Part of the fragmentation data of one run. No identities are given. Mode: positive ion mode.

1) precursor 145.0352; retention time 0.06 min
62.9292 12
78.9968 11
84.9597 322
85.9630 12
97.0077 119
102.9702 92
104.0088 19
120.9806 70
121.9664 71
122.0191 999
123.0225 12
145.0354 18

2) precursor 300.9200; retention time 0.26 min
80.9479 423
96.9218 370
112.8955 351
114.8935 260
116.8909 47
120.0032 51
125.0208 312
140.0680 999
162.0501 35
168.1131 41
176.0077 42
180.9038 78
184.0943 490
204.0250 38
242.9826 39
243.0334 229
257.0492 41
289.1147 36

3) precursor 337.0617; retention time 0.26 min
62.9821 43
80.9479 31
132.0031 192
138.0524 73
146.0187 69
160.0345 44
164.0293 42
175.0453 93
178.0086 64
203.0764 162
204.0242 311
217.0559 80
221.0873 65
233.0506 64
247.0663 68
261.0455 38
279.0559 188
337.0615 999

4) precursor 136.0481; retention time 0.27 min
91.0541 78
94.0652 7
107.0491 6
119.0492 32
136.0481 999

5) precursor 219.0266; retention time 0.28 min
60.0811 25
62.9820 72
80.9479 35
82.9450 999
84.9600 12
85.0284 123
86.9930 28
90.9766 250
98.9186 10
98.9752 68
116.9857 57
130.1224 14
134.9963 25
159.0505 278
162.0499 14
172.9521 13
177.0611 189
195.0218 10

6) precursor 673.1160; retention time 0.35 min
91.9116 20
132.0029 25
160.0336 17
199.9906 80
203.0763 50
204.0244 93
217.0553 21
221.0862 16
247.0656 29
257.0737 13
279.0547 55
315.0792 684
316.0839 17
337.0616 999
338.0635 15
381.0250 328
455.4556 14
564.0292 14

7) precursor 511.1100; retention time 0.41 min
101.0758 33
123.8813 31
164.0237 60
225.0545 151
243.0654 225
287.0540 385
305.0649 150
313.8992 37
331.0450 999
380.7511 39
501.2003 38

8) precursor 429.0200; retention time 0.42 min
56.9652 74
91.9131 24
125.1075 25
130.0175 27
183.0428 23
199.0755 70
201.0547 24
217.0862 30
225.0542 264
243.0654 317
261.0752 77
269.0440 177
287.0543 554
287.0833 31
305.0653 232
331.0446 999
332.0482 27
349.0549 66

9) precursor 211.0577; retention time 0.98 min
97.0155 63
100.9128 62
211.0574 999

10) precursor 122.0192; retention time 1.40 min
84.9596 85
95.0850 14
97.0076 289
99.0031 23
102.9703 14
120.0228 14
122.0191 999

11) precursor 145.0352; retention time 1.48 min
84.9597 290
85.9631 12
97.0074 89
102.9702 74
104.0088 13
111.0880 11
118.0651 123
120.0235 15
120.9813 14
122.0190 999
123.0226 13
131.8523 12
145.0361 11

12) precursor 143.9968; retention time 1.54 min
56.9652 26
78.9971 18
84.9597 999
97.0075 98
102.0133 18
102.9479 14
102.9702 251
120.0234 287
120.9808 108
122.0190 248
143.9966 12

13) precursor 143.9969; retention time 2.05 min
56.9652 28
78.9971 33
84.9597 999
97.0075 136
102.0131 16
102.9702 257
120.0236 413
120.9808 153
122.0191 398
134.0119 11
143.9960 11

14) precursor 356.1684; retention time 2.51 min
56.0681 16
57.0442 23
57.8989 16
270.3345 20
331.4001 20
356.1695 999

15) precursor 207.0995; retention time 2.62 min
51.9454 33
66.9291 30
84.9398 38
84.9598 999
102.9700 218
107.0487 35
108.1361 38
116.0531 41
120.9806 50
125.9863 50
143.9966 260
149.0597 81
169.1057 39
207.0993 462

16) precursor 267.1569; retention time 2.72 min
67.9680 21
89.0936 24
117.0573 204
143.0728 186
148.8399 22
223.9702 30
224.9734 41
225.9688 616
267.1564 999

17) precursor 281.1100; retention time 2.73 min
60.0812 999
62.0424 17
77.9675 20
82.9452 36
104.9126 19
180.0211 976
184.0681 19
197.9653 28
222.0317 985
223.0365 32

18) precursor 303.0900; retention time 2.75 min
78.0267 33
112.0996 188
113.9338 51
216.0188 669
239.7911 42
244.0135 999
303.0872 577

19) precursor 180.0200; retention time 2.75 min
56.9652 999
57.0339 31
72.9375 31
79.0549 30
97.9913 466
105.0335 338
113.9634 37
116.0018 584
116.9718 195
123.0440 47
134.0126 418
139.9874 40
152.0244 135
155.9751 141
180.0208 73

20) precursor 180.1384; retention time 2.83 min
56.9653 412
72.9373 20
97.9914 197
114.9054 15
116.0018 243
116.9720 127
123.0678 36
126.0624 18
134.0125 195
139.9881 41
140.0664 17
152.0230 25
161.0959 21
166.0783 24
172.8507 18
180.1382 999

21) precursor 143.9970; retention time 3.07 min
56.9652 20
60.9580 17
71.9521 21
78.9974 38
79.0181 40
84.9598 999
88.0232 42
97.0076 208
102.0133 19
102.9703 275
103.0544 24
120.0236 480
120.9808 148
121.0269 21
121.9664 19
122.0192 579
134.0125 11

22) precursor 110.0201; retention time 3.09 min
55.0546 36
67.0546 192
72.9376 26
77.9988 38
79.0547 27
81.0701 39
81.9255 23
83.0493 28
87.0041 999
96.0091 129
105.0031 34

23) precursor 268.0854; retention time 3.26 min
80.9749 42
98.1256 43
151.8476 50
154.0870 44
172.9950 54
213.0733 45
227.0596 430
245.0696 999
263.0800 468

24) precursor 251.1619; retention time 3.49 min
61.0608 35
66.8945 31
91.9132 39
220.1329 36
247.0856 51
251.1615 999

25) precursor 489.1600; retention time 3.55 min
79.9244 30
87.0444 48
89.0597 53
345.8034 37
381.9608 36
489.1627 999

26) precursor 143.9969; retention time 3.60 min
56.9652 50
60.9581 22
70.0129 22
78.9970 13
79.0180 170
83.0859 13
84.9598 999
88.0231 128
97.0076 194
102.0129 26
102.9702 219
104.0088 15
120.0235 470
120.9806 113
121.0270 12
121.9660 26
122.0192 633
134.0120 18

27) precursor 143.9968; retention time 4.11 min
56.9652 32
60.9581 28
71.9521 14
78.9970 29
79.0179 115
84.9597 999
88.0230 93
94.0779 11
97.0075 164
102.0127 30
102.9702 256
116.0016 17
120.0235 422
120.9808 140
121.9660 52
122.0191 645
134.0123 22

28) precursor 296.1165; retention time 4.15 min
63.9475 54
75.8824 68
84.9599 115
91.9218 74
118.9307 71
176.9385 69
204.9338 158
214.9174 167
222.9441 100
232.9276 999
250.9384 649
255.0896 268
273.1008 544
291.1105 459

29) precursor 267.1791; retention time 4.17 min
56.8889 30
60.9067 32
83.0215 152
91.9884 35
96.8734 40
120.9108 33
207.1022 48
207.1465 269
225.1120 172
249.1123 66
267.1780 999

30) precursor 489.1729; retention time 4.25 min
91.9120 56
101.9250 51
166.0294 44
172.9433 224
190.9533 277
195.9591 68
196.9405 48
213.9691 65
327.1656 58
345.1711 84
363.1855 83
395.2401 45
407.1187 73
425.1289 449
437.3299 51
443.1408 999
444.1438 105

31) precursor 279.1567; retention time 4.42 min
80.9479 195
92.9277 32
131.1221 36
140.0345 41
253.0748 62
279.1563 999

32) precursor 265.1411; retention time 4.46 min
70.8838 31
95.0854 29
137.8705 33
265.1409 999

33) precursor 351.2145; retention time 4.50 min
74.9770 51
90.9769 60
105.8815 54
157.0353 58
230.0133 56
283.9865 56
287.1171 219
305.1265 96
312.1244 57
351.2141 999

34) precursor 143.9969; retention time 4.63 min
56.9652 77
60.9580 37
62.9293 22
70.0129 34
78.9971 17
79.0179 320
84.9597 999
85.8905 14
88.0232 273
97.0076 182
102.0130 22
102.9702 196
120.0236 417
120.9653 22
120.9808 117
121.9659 253
122.0191 682
134.0125 24

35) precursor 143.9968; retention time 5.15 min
56.9652 125
60.9581 74
62.9294 127
70.0130 21
79.0179 572
84.9597 999
85.0288 18
88.0232 360
97.0075 134
97.0286 20
102.9702 241
103.9555 96
120.0235 302
120.9647 116
120.9806 116
121.9660 736
122.0192 732
134.0128 32

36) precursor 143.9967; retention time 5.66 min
56.9652 117
60.9580 50
62.9294 98
70.0129 50
79.0180 510
84.9598 999
88.0231 446
97.0075 129
101.0486 23
102.9701 245
103.0540 41
103.9555 42
120.0237 275
120.9648 47
120.9806 100
121.9662 693
122.0191 681
134.0118 25

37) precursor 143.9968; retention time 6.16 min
56.9652 122
60.9581 37
62.9294 106
70.0129 50
79.0180 999
84.9598 588
85.0282 18
88.0231 612
97.0081 42
97.0285 40
102.0910 21
102.9701 142
103.9552 25
120.0234 149
120.9647 94
120.9807 95
121.9661 590
122.0191 369

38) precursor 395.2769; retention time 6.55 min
56.0505 53
95.0857 66
174.1288 64
190.8860 80
191.0521 66
237.9871 70
395.2783 999

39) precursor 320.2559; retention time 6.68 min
68.8872 49
95.0857 54
203.2509 47
320.2568 999

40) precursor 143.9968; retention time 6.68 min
56.9653 150
60.9580 34
62.9295 202
65.0930 26
70.0128 102
79.0180 871
84.9598 456
88.0232 767
97.0077 47
97.0286 31
100.0031 25
102.9702 128
103.9559 46
120.0236 34
120.9648 150
120.9807 42
121.9662 999
122.0191 211

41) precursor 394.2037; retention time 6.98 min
109.0715 59
201.9683 64
331.3799 67
351.1628 101
353.1764 534
371.1889 999
372.1910 81

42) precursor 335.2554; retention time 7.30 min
67.0545 65
69.0704 73
76.9657 71
81.0699 134
95.0853 155
121.1011 174
335.2557 999

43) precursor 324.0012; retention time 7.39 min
55.0574 51
103.8680 74
105.0420 75
107.0583 108
114.1467 73
181.9518 75
195.9667 69
196.9992 76
198.9546 251
212.9694 82
220.9985 71
222.9536 66
239.0087 129
264.9878 999
265.9873 78
291.2304 78
324.0005 456

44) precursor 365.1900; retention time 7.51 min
72.9371 41
81.0699 46
90.9479 31
95.0854 33
279.1050 142
281.1201 257
283.1341 131
297.1136 35
299.1298 293
301.1112 34
301.1454 999
302.1492 40
319.1564 817
320.1581 98
324.1636 39
337.1658 37
342.1722 68
347.2937 133

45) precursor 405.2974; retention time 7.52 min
70.9837 35
81.0700 61
121.1011 45
140.0377 92
279.1032 96
281.1186 250
283.1371 65
299.1295 211
300.1520 48
301.1458 999
309.8338 45
319.1568 702
324.1613 43
331.0855 42
337.1656 74
342.1746 89
405.2964 310

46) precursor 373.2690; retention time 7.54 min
87.9620 75
111.0016 72
114.9344 91
117.9041 88
193.1788 85
373.2733 999

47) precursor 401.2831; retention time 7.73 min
68.9256 58
81.0699 88
81.9253 65
154.0834 77
203.9005 84
240.2687 120
286.1088 72
298.2522 108
298.2762 131
311.2938 999
312.2972 386
378.3460 80
401.2828 144

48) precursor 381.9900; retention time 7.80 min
70.0651 147
112.0993 999
129.0478 229
145.0428 342
166.0687 172
189.0075 165
302.0193 369
309.3278 166

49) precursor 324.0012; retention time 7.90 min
86.0227 39
86.0289 37
107.0578 66
112.9296 43
158.9581 50
165.9442 41
181.9508 85
196.9979 69
198.9531 309
212.2020 45
222.9534 44
224.9908 44
239.0086 202
251.9789 53
264.9877 999
281.9886 84
282.9987 67
324.0006 99

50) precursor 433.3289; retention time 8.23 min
63.8992 25
63.9545 26
94.0111 28
309.1507 145
311.1671 185
327.1593 129
328.1812 62
329.1769 999
347.1890 441
352.1938 54
370.2014 39
415.3571 64
433.3274 434

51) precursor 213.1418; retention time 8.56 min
88.0758 97
90.9033 137
121.9564 18
129.0479 35
130.9326 21
131.9298 413
145.0430 75
148.9436 34
149.9404 999
167.9507 35
172.9568 20
195.1308 16
200.8863 17
213.1420 174

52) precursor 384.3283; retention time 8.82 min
61.9321 40
76.9287 51
92.0524 103
103.9388 47
191.1095 50
223.7545 54
384.3288 999

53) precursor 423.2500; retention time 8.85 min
116.9719 146
116.9844 96
131.0000 129
158.9951 261
167.0358 101
170.9947 131
173.0104 470
174.9898 680
177.0057 363
181.0509 97
185.0106 118
187.0265 134
189.0051 727
199.0261 84
203.0208 143
341.1966 438
359.2091 999
377.2183 297

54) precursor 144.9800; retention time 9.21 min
62.9294 183
103.9555 105
120.9647 61
121.9660 999
144.9823 42

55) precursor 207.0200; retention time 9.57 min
84.9455 14
98.9611 11
115.9640 999
116.9717 52
133.9745 384
142.9749 12
156.9907 37
165.9913 67
184.0017 130

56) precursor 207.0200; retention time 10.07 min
84.9459 10
102.9562 11
115.9640 999
116.9723 56
133.9746 379
156.9908 35
165.9908 53
184.0013 120

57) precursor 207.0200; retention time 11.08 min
115.9640 999
116.9727 52
133.9746 401
138.9799 24
156.9908 62
165.9908 85
184.0013 141

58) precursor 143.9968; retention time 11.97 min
56.9652 190
60.9580 67
61.9282 45
62.9294 126
70.0128 141
79.0180 999
84.9598 903
88.0232 794
97.0075 51
97.0282 40
102.9702 206
103.9555 74
116.9717 49
120.0235 98
120.9649 245
120.9804 107
121.9661 686
122.0191 241

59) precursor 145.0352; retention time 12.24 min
62.9294 98
78.9972 18
84.9598 248
97.0075 101
102.9703 59
103.9553 34
104.0087 22
120.9808 28
121.9662 472
122.0192 999
123.0226 11
126.9553 10
140.0301 10
145.0352 21

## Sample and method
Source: Homo sapiens
Mass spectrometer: Q Exactive
Preparation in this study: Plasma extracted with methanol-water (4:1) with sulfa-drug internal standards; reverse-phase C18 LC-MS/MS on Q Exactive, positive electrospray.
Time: Visit1
Extract: methanol-water (4:1)
Material: blood plasma
Clinical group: healthy baseline
Sampling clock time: 8:05
Method: C18 positive mode Q Exactive
Dataset: ONR Primary - Human-Plasma
